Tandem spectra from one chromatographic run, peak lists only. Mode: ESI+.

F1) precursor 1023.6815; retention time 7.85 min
199.132:335 219.180:10 633.537:12 633.850:10 776.580:10 776.599:16 835.670:115 836.649:8 836.687:8 963.613:17 965.685:17 988.622:9 1006.653:85 1023.674:999

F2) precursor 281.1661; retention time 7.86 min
121.027:36 122.032:37 123.031:29 149.023:622 150.026:828 151.028:999 205.087:51 206.088:78 207.092:215 281.164:250

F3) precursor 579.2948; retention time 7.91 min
301.140:999 579.293:180

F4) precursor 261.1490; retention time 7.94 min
98.976:999 99.977:76 99.985:229 140.002:271 158.999:915 160.062:97 184.095:415 201.002:975 244.158:239

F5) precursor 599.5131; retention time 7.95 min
59.061:125 209.075:6 231.099:61 510.412:13 599.516:999

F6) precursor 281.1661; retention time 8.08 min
121.026:25 122.029:36 123.031:32 149.022:568 150.025:831 151.027:999 205.083:34 206.091:96 207.090:166 281.163:265

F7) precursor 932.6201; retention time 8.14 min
199.074:78 219.173:389 219.196:22 255.137:189 311.196:112 602.321:25 614.309:20 714.460:33 764.426:116 820.494:247 850.620:18 850.659:24 876.556:416 932.623:999

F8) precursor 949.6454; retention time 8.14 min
199.074:15 219.173:187 255.137:72 311.201:61 367.255:11 658.393:13 708.352:13 764.403:11 764.432:38 820.492:120 876.552:201 889.618:9 932.621:173 949.646:999

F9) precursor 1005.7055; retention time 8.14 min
199.074:14 219.172:106 255.137:76 311.198:159 367.262:30 423.331:30 658.384:13 714.453:10 764.429:29 820.492:88 876.552:187 932.615:264 988.701:15 1005.708:999

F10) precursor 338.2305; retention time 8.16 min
59.062:999 60.065:164 60.082:159 149.027:81 205.084:28 279.158:36 279.178:29 280.100:36 303.163:25

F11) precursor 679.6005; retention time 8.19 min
59.062:999 262.249:109 413.272:78 581.536:192 602.594:189 603.593:285 618.192:68 619.184:170 620.570:65 621.600:86 661.603:79 662.433:82 662.532:54 662.606:60

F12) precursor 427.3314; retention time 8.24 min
105.027:70 149.026:68 162.945:122 185.114:105 185.124:25 264.269:169 315.248:44 341.122:58 344.975:35 383.177:98 383.191:61 409.349:50 418.326:268 427.327:999

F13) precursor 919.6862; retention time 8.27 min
654.619:28 778.612:124 837.685:745 919.688:999

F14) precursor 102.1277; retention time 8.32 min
58.067:37 60.046:999 60.082:193 74.096:22 84.080:24 102.126:679

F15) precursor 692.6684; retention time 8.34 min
59.062:46 301.142:309 302.146:169 413.266:640 414.269:999 616.608:23 692.669:750

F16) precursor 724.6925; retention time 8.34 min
59.062:127 88.110:44 165.087:93 369.374:54 591.485:69 608.402:93 663.464:49 664.427:73 664.463:710 671.618:49 689.595:37 706.568:125 707.516:251 724.687:999

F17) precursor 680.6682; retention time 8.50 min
59.062:138 264.269:11 439.205:12 495.265:51 551.330:63 604.604:43 607.389:96 662.646:22 663.456:335 678.489:10 680.668:999

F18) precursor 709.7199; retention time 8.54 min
88.112:202 264.268:25 586.585:8 604.606:130 622.619:58 664.453:9 707.474:9 709.719:999

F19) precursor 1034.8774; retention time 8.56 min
413.266:115 644.596:999 1034.880:632

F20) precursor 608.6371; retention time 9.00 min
268.299:157 286.304:23 330.166:6 340.352:55 413.265:8 546.897:7 590.628:232 591.357:26 591.598:37 606.675:6 608.631:999

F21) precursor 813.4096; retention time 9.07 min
184.073:35 709.375:19 710.375:9 711.380:260 813.408:999

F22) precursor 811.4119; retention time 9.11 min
184.071:105 185.076:10 628.527:10 631.427:6 709.381:265 752.533:10 809.013:7 811.403:999

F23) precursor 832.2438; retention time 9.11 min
184.072:25 221.084:23 266.995:9 281.051:33 341.016:12 355.068:145 400.987:12 415.031:17 429.092:31 489.055:12 503.105:25 649.508:48 773.510:53 832.236:999

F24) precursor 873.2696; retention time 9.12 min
59.062:39 184.071:47 268.978:52 646.953:10 768.936:11 771.243:27 771.280:11 786.547:27 786.603:319 812.979:9 813.407:26 814.604:12 870.493:12 873.270:999

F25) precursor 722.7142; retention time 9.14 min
59.062:94 369.352:131 370.358:31 371.359:22 451.223:31 452.223:38 581.534:18 607.568:154 646.655:21 704.694:132 705.497:122 705.589:19 722.714:999

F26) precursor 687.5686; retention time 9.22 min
149.022:53 150.026:12 167.032:13 205.085:16 206.089:7 279.159:55 280.161:39 303.230:6 319.222:31 369.351:6 383.331:29 391.284:100 392.287:150 687.570:999

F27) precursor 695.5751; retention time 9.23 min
369.351:124 579.537:20 580.538:999

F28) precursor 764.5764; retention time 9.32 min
343.257:115 422.325:29 579.535:274 617.177:30 681.623:114 682.627:999 702.599:583 704.607:53

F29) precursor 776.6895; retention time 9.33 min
88.111:47 118.086:56 119.026:93 360.349:89 369.360:49 577.510:39 635.531:40 640.630:999 658.638:40 675.666:278 680.620:66 716.472:64 716.581:83 759.725:188

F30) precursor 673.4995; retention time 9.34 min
358.338:148 369.355:38 370.355:56 638.619:999 656.629:37 673.502:53

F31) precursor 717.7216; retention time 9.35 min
59.062:999 60.064:44 60.082:164 184.075:69 259.216:35 384.373:47 610.269:60 616.187:168 640.635:521

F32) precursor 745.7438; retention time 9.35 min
59.062:61 88.078:44 88.113:616 384.366:24 641.633:13 679.608:18 680.633:25 685.636:45 745.747:999

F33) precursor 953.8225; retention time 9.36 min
149.022:54 205.084:80 279.161:303 360.354:79 638.588:26 640.629:999 675.667:493 846.538:43 846.590:20 876.603:31

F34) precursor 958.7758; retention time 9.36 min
301.141:266 680.624:999 958.778:540

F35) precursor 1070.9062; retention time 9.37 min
413.266:658 680.622:753 1070.900:999

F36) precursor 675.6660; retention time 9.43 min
360.352:142 640.630:999 658.640:27 675.668:145

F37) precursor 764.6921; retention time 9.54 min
102.127:259 369.346:24 413.270:48 493.427:61 519.443:22 521.469:28 547.471:24 579.536:999 616.179:69 617.180:245 746.734:23 762.138:21 764.685:976

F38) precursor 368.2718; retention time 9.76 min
88.112:999 89.116:454 90.119:58 102.094:39 145.101:27 199.966:35 266.972:29 323.305:23

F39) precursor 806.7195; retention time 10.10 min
184.072:146 507.441:36 509.458:28 521.455:34 533.457:118 535.470:189 547.474:52 549.484:101 551.503:56 561.473:17 563.498:55 577.518:107 747.499:20 806.725:999

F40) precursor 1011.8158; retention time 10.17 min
59.062:22 184.074:13 429.373:35 430.379:32 445.375:20 446.373:16 851.697:13 853.692:17 853.729:20 926.733:149 929.741:59 951.746:198 953.753:137 1011.821:999

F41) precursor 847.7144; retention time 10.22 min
263.235:65 547.471:303 548.475:481 549.486:605 550.489:803 573.486:660 574.490:907 575.500:750 576.504:999 578.519:69 601.518:114 602.522:280 812.721:67 830.732:413

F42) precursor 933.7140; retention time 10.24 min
851.712:999 915.843:124 933.711:590

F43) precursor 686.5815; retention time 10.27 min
113.131:25 149.022:428 167.033:99 205.085:130 261.146:42 279.158:338 365.322:35 367.335:89 369.350:506 391.284:999 408.307:31 686.591:300

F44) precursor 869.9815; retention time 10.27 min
184.072:461 264.264:265 265.275:310 551.499:383 571.485:325 575.500:685 577.507:588 588.601:462 599.504:999 601.512:200 603.539:401 782.594:532 811.582:775 852.750:318

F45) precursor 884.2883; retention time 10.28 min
563.505:193 575.502:118 579.824:196 580.831:180 581.838:58 585.480:40 611.499:47 611.880:111 612.885:66 613.885:35 866.833:164 866.864:43 867.744:81 884.284:999

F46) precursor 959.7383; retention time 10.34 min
877.726:999 901.731:59

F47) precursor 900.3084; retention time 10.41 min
287.235:72 576.508:145 577.520:519 578.524:999 579.528:323 599.501:99 600.509:210 601.517:208 625.518:119 626.523:333 627.529:133 882.766:209 883.769:185 900.322:75

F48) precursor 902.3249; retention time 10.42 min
577.516:49 578.522:121 579.529:202 580.530:131 596.870:48 597.863:435 601.518:122 602.520:258 603.531:164 604.537:93 613.897:235 627.525:66 884.770:51 902.325:999

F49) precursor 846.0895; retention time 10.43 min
184.071:166 222.905:243 227.187:164 265.270:133 549.473:255 573.473:260 573.498:325 573.511:325 574.508:293 575.480:196 575.499:675 758.535:150 758.551:999 758.588:674

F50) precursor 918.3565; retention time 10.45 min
611.929:51 612.885:342 613.891:999 614.900:344 615.521:41 615.896:59 915.423:46 918.352:904

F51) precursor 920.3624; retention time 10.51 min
612.888:14 613.893:189 614.896:395 615.899:429 616.903:30 917.420:13 920.352:999

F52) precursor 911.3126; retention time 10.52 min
605.832:9 605.859:8 606.851:151 607.855:185 608.860:193 609.866:129 610.872:103 611.880:89 612.884:45 613.892:20 908.403:5 911.313:999

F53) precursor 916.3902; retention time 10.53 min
610.874:162 611.880:999 612.886:958 613.892:512 614.895:71 913.411:36

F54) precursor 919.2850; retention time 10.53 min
612.885:85 613.893:742 614.896:999 615.901:121 916.420:25

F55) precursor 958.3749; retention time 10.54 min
59.063:33 88.110:8 611.869:7 675.514:8 956.770:28 958.376:999

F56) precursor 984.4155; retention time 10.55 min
88.113:102 102.130:63 628.547:7 702.519:11 868.746:12 984.412:999

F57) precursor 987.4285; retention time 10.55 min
88.113:106 905.765:142 929.758:8 929.780:5 987.425:999

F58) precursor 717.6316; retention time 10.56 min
369.353:282 370.355:892 371.359:987 372.361:375 396.372:21 700.611:63 717.631:999

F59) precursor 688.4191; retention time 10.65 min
149.023:101 150.022:37 205.189:35 243.211:85 279.160:81 309.244:43 369.352:999 391.276:128 392.279:56 392.300:79 393.294:107 671.385:32 671.468:42 671.503:63

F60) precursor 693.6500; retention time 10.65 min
244.212:20 369.352:277 370.356:890 371.359:999 372.363:425 676.607:52

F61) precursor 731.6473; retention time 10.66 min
59.062:130 184.072:50 383.347:6 383.364:35 384.368:97 384.388:14 384.408:17 385.374:212 386.364:28 386.379:55 409.372:69 731.646:999

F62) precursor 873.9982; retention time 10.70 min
369.354:271 573.485:526 574.485:626 574.514:306 575.504:999 576.493:309 576.520:699 599.510:292 600.503:345 601.526:328 602.513:217 603.535:293 786.588:214 786.614:415

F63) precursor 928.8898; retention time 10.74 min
339.290:55 577.521:207 599.508:60 601.522:471 603.536:618 605.551:133 627.538:146 629.553:999 631.568:477 655.568:225 657.584:28 893.802:66 911.813:384 925.874:46

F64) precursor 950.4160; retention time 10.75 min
612.890:12 613.896:154 614.905:20 629.540:9 644.948:25 645.949:336 646.957:23 950.416:999

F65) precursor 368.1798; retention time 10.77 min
88.112:999 89.115:447 90.118:53 199.968:45 323.314:38 333.212:26 351.228:53

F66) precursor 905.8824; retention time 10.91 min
575.502:156 576.507:264 577.518:306 578.522:499 603.536:240 604.538:484 605.551:557 606.554:999 607.566:108 608.569:203 631.567:322 632.570:731 634.586:109 888.807:98

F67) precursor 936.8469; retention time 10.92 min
88.113:999 591.568:244 637.556:39 654.544:37 919.820:45 933.826:31 933.876:39

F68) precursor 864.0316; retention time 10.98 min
536.506:35 562.534:50 563.538:503 564.545:999 566.564:122 576.502:47 578.528:61 589.548:100 590.553:244 591.574:45 592.575:80 603.536:44 604.546:125 846.805:186

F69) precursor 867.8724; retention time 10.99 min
253.252:26 578.689:21 579.535:740 580.538:999 865.047:26

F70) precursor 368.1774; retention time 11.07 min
88.112:999 89.115:471 90.118:70 323.316:25

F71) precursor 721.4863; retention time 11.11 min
135.120:7 161.132:6 369.350:80 370.355:89 397.384:72 398.386:118 451.217:36 580.544:34 617.167:7 661.145:25 679.154:7 704.647:9 704.720:6 721.476:999

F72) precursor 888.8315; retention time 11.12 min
561.528:11 565.552:32 573.490:33 575.502:15 587.539:65 589.554:138 591.573:245 593.587:294 601.517:68 615.573:131 617.572:15 617.595:27 871.815:146 888.832:999

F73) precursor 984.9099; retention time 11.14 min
601.518:82 603.533:10 629.547:76 631.568:18 657.582:65 659.599:30 663.633:5 685.612:135 687.626:115 967.872:54 981.742:6 984.898:999

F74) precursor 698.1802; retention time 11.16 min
521.138:92 594.173:164 638.159:999 656.168:90 698.184:619

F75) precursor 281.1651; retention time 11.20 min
121.029:39 122.030:47 123.032:25 149.022:574 150.025:807 151.027:999 205.085:44 206.089:74 207.092:186 281.164:241

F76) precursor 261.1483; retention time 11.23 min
98.975:999 118.969:76 121.099:230 141.007:165 156.988:87 160.038:616 201.062:987 201.110:99 242.971:163 242.981:325

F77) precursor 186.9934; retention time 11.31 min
54.939:32 88.021:80 88.111:28 104.992:999 127.957:107 145.093:26 145.102:39 145.969:23 159.075:27 169.076:42 169.964:126 186.994:467

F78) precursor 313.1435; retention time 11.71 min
88.114:35 91.054:738 105.028:214 149.022:999 187.029:93 205.085:326 226.987:164 239.067:63 244.958:37 263.234:31 269.033:352 281.248:31 296.190:54 313.146:600

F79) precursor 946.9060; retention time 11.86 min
577.521:14 603.536:59 605.557:19 617.588:25 619.604:109 631.570:37 645.618:103 647.633:628 649.651:209 673.652:110 675.666:45 929.890:90 946.911:999

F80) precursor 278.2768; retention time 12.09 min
98.975:59 121.028:40 149.023:999 158.011:156 205.085:191 218.033:24

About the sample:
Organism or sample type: Mus musculus
Study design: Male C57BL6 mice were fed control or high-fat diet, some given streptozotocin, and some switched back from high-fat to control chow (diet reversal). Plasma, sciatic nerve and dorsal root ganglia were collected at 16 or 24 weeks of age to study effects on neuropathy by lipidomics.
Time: 24 weeks of age
Strain: C57BL/6
Material: plasma
Treatment: control diet
Study: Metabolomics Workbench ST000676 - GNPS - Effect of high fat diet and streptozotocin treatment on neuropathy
